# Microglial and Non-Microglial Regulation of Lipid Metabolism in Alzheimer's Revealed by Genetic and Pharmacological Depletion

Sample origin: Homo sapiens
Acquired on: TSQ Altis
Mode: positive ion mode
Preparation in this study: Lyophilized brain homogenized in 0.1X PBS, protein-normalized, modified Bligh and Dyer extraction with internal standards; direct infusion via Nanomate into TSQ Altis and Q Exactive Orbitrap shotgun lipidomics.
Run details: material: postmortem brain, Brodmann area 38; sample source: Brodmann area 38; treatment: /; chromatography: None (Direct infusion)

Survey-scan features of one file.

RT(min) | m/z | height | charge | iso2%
6.24 | 644.5 | 3.3e5 | - | -
6.24 | 615.2 | 3.1e5 | - | -
6.24 | 883.5 | 2.9e5 | - | -
6.24 | 671.0 | 2.9e5 | - | -
6.24 | 620.5 | 2.8e5 | - | -
6.25 | 674.4 | 5.0e5 | - | -
6.25 | 643.8 | 3.3e5 | - | -
6.25 | 609.1 | 3.3e5 | - | -
6.25 | 868.4 | 3.2e5 | - | -
6.25 | 665.5 | 3.1e5 | - | -
6.25 | 845.3 | 2.8e5 | - | -
6.27 | 697.6 | 5.4e5 | - | -
6.27 | 665.0 | 4.1e5 | - | -
6.27 | 707.2 | 3.9e5 | - | -
6.27 | 730.0 | 3.6e5 | - | -
6.27 | 623.0 | 3.5e5 | - | -
6.27 | 852.0 | 3.4e5 | - | -
6.27 | 701.3 | 2.9e5 | - | -
6.27 | 884.1 | 2.9e5 | - | -
6.27 | 720.8 | 2.8e5 | - | -
6.28 | 810.8 | 5.0e5 | - | -
6.28 | 708.0 | 3.2e5 | - | -
6.28 | 939.5 | 2.9e5 | - | -
6.28 | 716.7 | 2.8e5 | - | -
6.29 | 722.5 | 5.7e5 | - | -
6.29 | 719.2 | 3.4e5 | - | -
6.29 | 895.1 | 2.9e5 | - | -
6.29 | 659.5 | 2.9e5 | - | -
6.31 | 746.1 | 6.3e5 | 1 | -
6.31 | 676.8 | 3.9e5 | - | -
6.32 | 626.3 | 3.6e5 | - | -
6.32 | 838.2 | 3.4e5 | - | -
6.32 | 641.9 | 3.0e5 | - | -
6.33 | 961.8 | 5.6e5 | - | -
6.33 | 646.9 | 4.2e5 | - | -
6.33 | 778.8 | 3.9e5 | - | -
6.33 | 685.6 | 3.1e5 | - | -
6.33 | 649.4 | 2.9e5 | - | -
6.35 | 601.7 | 5.6e5 | - | -
6.35 | 915.7 | 5.1e5 | - | -
6.35 | 609.4 | 4.7e5 | - | -
6.35 | 772.0 | 3.2e5 | - | -
6.35 | 654.0 | 2.8e5 | - | -
6.36 | 631.7 | 5.7e5 | - | -
6.36 | 637.5 | 5.2e5 | - | -
6.36 | 661.7 | 4.8e5 | - | -
6.36 | 807.6 | 4.3e5 | - | -
6.36 | 622.4 | 4.0e5 | - | -
6.36 | 630.4 | 3.8e5 | - | -
6.36 | 727.0 | 3.4e5 | - | -
6.36 | 897.0 | 3.2e5 | - | -
6.36 | 960.9 | 3.1e5 | - | -
6.36 | 690.0 | 3.0e5 | - | -
6.37 | 605.0 | 4.7e5 | - | -
6.37 | 777.0 | 4.7e5 | - | -
6.37 | 710.1 | 4.4e5 | - | -
6.37 | 844.8 | 3.6e5 | - | -
6.37 | 648.9 | 3.2e5 | - | -
6.37 | 744.9 | 3.2e5 | - | -
6.37 | 913.3 | 2.9e5 | - | -
6.39 | 700.4 | 6.7e5 | - | -
6.39 | 639.7 | 3.6e5 | - | -
6.39 | 660.0 | 3.3e5 | - | -
6.39 | 664.1 | 3.3e5 | - | -
6.39 | 650.7 | 3.2e5 | - | -
6.39 | 858.6 | 3.1e5 | - | -
6.40 | 605.7 | 4.3e5 | - | -
6.40 | 688.0 | 3.7e5 | - | -
6.40 | 614.9 | 3.6e5 | - | -
6.40 | 719.6 | 3.4e5 | - | -
6.41 | 637.3 | 4.5e5 | - | -
6.41 | 636.1 | 4.3e5 | - | -
6.41 | 951.3 | 3.4e5 | - | -
6.41 | 717.1 | 3.2e5 | - | -
6.41 | 952.7 | 3.0e5 | - | -
6.41 | 655.8 | 2.8e5 | - | -
6.41 | 951.7 | 2.8e5 | 1 | -
6.43 | 751.2 | 4.6e5 | - | -
6.43 | 732.5 | 3.7e5 | - | -
6.43 | 706.1 | 3.2e5 | - | -
6.43 | 847.0 | 3.2e5 | - | -
6.44 | 802.8 | 5.7e5 | - | -
6.44 | 730.8 | 4.8e5 | - | -
6.44 | 842.4 | 3.9e5 | - | -
6.44 | 963.0 | 3.2e5 | - | -
6.44 | 621.7 | 3.2e5 | - | -
6.44 | 890.2 | 3.1e5 | - | -
6.44 | 902.2 | 3.0e5 | - | -
6.45 | 806.2 | 4.0e5 | - | -
6.45 | 991.0 | 3.9e5 | - | -
6.45 | 704.2 | 3.8e5 | - | -
6.45 | 686.7 | 3.7e5 | - | -
6.45 | 624.8 | 3.3e5 | - | -
6.45 | 988.9 | 3.3e5 | - | -
6.45 | 851.8 | 2.9e5 | - | -
6.47 | 779.6 | 1.6e6 | - | -
6.47 | 755.0 | 4.7e5 | - | -
6.47 | 772.7 | 4.0e5 | - | -
6.47 | 928.0 | 3.4e5 | - | -
6.47 | 622.1 | 3.4e5 | - | -
6.47 | 665.3 | 3.3e5 | - | -
6.47 | 862.0 | 3.2e5 | - | -
6.47 | 642.1 | 3.0e5 | - | -
6.48 | 826.3 | 3.7e5 | - | -
6.48 | 642.4 | 3.5e5 | - | -
6.48 | 648.4 | 3.1e5 | - | -
6.48 | 690.8 | 3.0e5 | - | -
6.49 | 780.1 | 1.2e6 | - | -
6.49 | 615.6 | 3.4e5 | - | -
6.49 | 649.7 | 3.4e5 | - | -
6.49 | 943.4 | 3.3e5 | - | -
6.49 | 678.1 | 3.1e5 | - | -
6.49 | 721.4 | 2.9e5 | - | -
6.51 | 710.1 | 4.5e5 | - | -
6.51 | 709.2 | 4.3e5 | - | -
6.52 | 772.1 | 4.0e5 | - | -
6.52 | 868.1 | 3.7e5 | - | -
6.52 | 928.5 | 3.4e5 | - | -
6.52 | 715.1 | 3.0e5 | - | -
6.52 | 898.9 | 2.8e5 | - | -
6.53 | 674.1 | 4.0e5 | - | -
6.53 | 807.0 | 3.2e5 | - | -
6.53 | 659.0 | 3.2e5 | - | -
6.53 | 901.3 | 2.8e5 | - | -
6.55 | 725.0 | 4.4e5 | 1 | -
6.55 | 647.1 | 4.1e5 | - | -
6.55 | 934.7 | 2.8e5 | - | -
6.56 | 623.6 | 3.7e5 | - | -
6.56 | 629.7 | 3.6e5 | - | -
6.56 | 626.9 | 3.5e5 | - | -
6.56 | 632.9 | 3.0e5 | - | -
6.56 | 891.3 | 2.9e5 | - | -
6.57 | 688.9 | 5.4e5 | - | -
6.57 | 901.8 | 3.7e5 | - | -
6.57 | 649.2 | 2.9e5 | - | -
6.59 | 778.7 | 5.1e5 | - | -
6.59 | 636.2 | 4.5e5 | - | -
6.59 | 698.9 | 3.7e5 | - | -
6.59 | 836.4 | 3.3e5 | - | -
6.59 | 847.3 | 2.9e5 | - | -
6.59 | 638.2 | 2.8e5 | - | -
6.60 | 639.1 | 5.4e5 | - | -
6.60 | 669.1 | 3.8e5 | - | -
6.60 | 667.6 | 3.5e5 | - | -
6.60 | 608.8 | 3.4e5 | - | -
6.60 | 703.1 | 2.8e5 | - | -
6.61 | 716.3 | 2.8e5 | - | -
6.63 | 692.0 | 3.8e5 | - | -
6.63 | 704.6 | 3.5e5 | - | -
6.63 | 731.0 | 3.4e5 | - | -
6.63 | 745.1 | 3.3e5 | - | -
6.63 | 601.1 | 3.0e5 | - | -
6.64 | 611.1 | 3.6e5 | - | -
6.64 | 634.0 | 3.3e5 | - | -
6.64 | 869.2 | 3.2e5 | - | -
6.64 | 671.1 | 3.0e5 | - | -
6.65 | 777.1 | 4.7e5 | - | -
6.65 | 657.5 | 3.9e5 | - | -
6.67 | 631.9 | 4.8e5 | - | -
6.67 | 850.8 | 4.1e5 | - | -
6.67 | 617.5 | 3.6e5 | - | -
6.67 | 702.8 | 3.5e5 | - | -
6.68 | 914.0 | 4.4e5 | - | -
6.68 | 650.3 | 4.0e5 | - | -
6.69 | 647.0 | 3.8e5 | - | -
6.69 | 649.5 | 3.6e5 | - | -
6.69 | 859.6 | 3.2e5 | - | -
6.69 | 729.5 | 2.9e5 | - | -
6.71 | 736.7 | 5.4e5 | - | -
6.71 | 669.9 | 4.2e5 | - | -
6.71 | 664.9 | 4.0e5 | 1 | -
6.71 | 888.7 | 3.5e5 | - | -
6.71 | 706.5 | 3.2e5 | - | -
6.71 | 886.7 | 3.0e5 | - | -
6.71 | 928.0 | 2.8e5 | - | -
6.72 | 872.5 | 4.2e5 | - | -
6.72 | 604.5 | 3.5e5 | - | -
6.72 | 700.8 | 3.4e5 | - | -
6.72 | 858.8 | 2.8e5 | - | -
6.73 | 723.3 | 7.2e5 | - | -
6.73 | 962.1 | 4.2e5 | - | -
6.73 | 709.4 | 4.0e5 | - | -
6.73 | 630.1 | 3.8e5 | - | -
6.73 | 716.6 | 2.8e5 | - | -
6.75 | 748.8 | 3.7e5 | - | -
6.75 | 872.2 | 3.2e5 | - | -
6.76 | 634.3 | 4.0e5 | - | -
6.76 | 887.4 | 3.3e5 | 1 | -
6.77 | 636.5 | 4.6e5 | - | -
6.77 | 860.8 | 4.4e5 | - | -
6.77 | 635.0 | 3.3e5 | - | -
6.79 | 780.3 | 1.2e6 | - | -
6.79 | 736.1 | 4.7e5 | - | -
6.79 | 943.8 | 3.1e5 | - | -
6.80 | 692.6 | 6.3e5 | - | -
6.80 | 898.1 | 4.7e5 | - | -
6.80 | 613.4 | 4.5e5 | - | -
6.80 | 624.8 | 3.0e5 | - | -
6.81 | 707.6 | 5.2e5 | - | -
6.81 | 633.5 | 3.9e5 | - | -
6.81 | 639.8 | 3.5e5 | - | -
6.81 | 666.1 | 3.1e5 | - | -
6.81 | 941.0 | 3.0e5 | - | -
6.83 | 807.0 | 3.2e5 | - | -
6.83 | 700.0 | 2.8e5 | - | -
6.84 | 653.8 | 5.8e5 | - | -
6.84 | 885.0 | 3.7e5 | - | -
6.84 | 877.5 | 2.9e5 | - | -
6.85 | 631.9 | 3.6e5 | - | -
6.85 | 828.4 | 3.5e5 | - | -
6.85 | 687.2 | 2.9e5 | - | -
6.87 | 827.8 | 3.7e5 | - | -
6.87 | 731.1 | 3.4e5 | - | -
6.87 | 706.9 | 2.8e5 | - | -
6.88 | 808.4 | 5.9e5 | - | -
6.88 | 865.3 | 2.9e5 | - | -
6.89 | 752.9 | 5.3e5 | - | -
6.91 | 901.4 | 3.5e5 | - | -
6.91 | 916.2 | 2.9e5 | - | -
6.95 | 621.4 | 4.6e5 | - | -
